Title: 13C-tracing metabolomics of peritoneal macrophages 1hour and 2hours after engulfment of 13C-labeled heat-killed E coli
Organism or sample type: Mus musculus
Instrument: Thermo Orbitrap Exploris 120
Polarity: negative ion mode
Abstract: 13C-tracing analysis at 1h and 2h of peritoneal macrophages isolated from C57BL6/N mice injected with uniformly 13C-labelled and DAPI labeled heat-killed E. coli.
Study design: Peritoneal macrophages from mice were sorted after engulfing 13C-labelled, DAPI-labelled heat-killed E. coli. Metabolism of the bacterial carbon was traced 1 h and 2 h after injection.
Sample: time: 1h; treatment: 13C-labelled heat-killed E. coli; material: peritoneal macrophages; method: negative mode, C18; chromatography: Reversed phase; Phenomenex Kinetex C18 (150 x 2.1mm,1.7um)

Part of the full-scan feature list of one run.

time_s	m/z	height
210	509.342	2.7e5
210	758.527	2.5e5
210	91.317	1.9e5
210	526.378	1.9e5
210	127.341	1.7e5
210	660.381	1.7e5
210	804.569	1.5e5
210	135.042	1.5e5
210	75.506	1.4e5
210	309.174	1.3e5
210	187.098	1.2e5
210	509.323	1.1e5
210	222.125	9.7e4
210	631.366	9.5e4
210	299.045	8.4e4
210	804.591	8.1e4
210	790.517	8.0e4
210	727.495	7.7e4
210	835.532	7.4e4
211	401.141	7.8e5
211	756.530	5.7e5
211	365.279	3.6e5
211	771.533	2.4e5
211	603.352	1.7e5
211	682.547	1.7e5
211	728.560	1.1e5
211	339.231	1.0e5
211	770.570	9.4e4
211	793.558	7.3e4
211	737.516	3.4e5
211	503.209	1.5e5
211	75.395	1.3e5
211	850.491	1.2e5
211	826.491	8.4e4
211	682.591	8.0e4
211	197.077	9.8e4
211	127.341	1.6e5
211	178.067	1.1e5
211	782.565	8.6e4
212	80.917	5.9e5
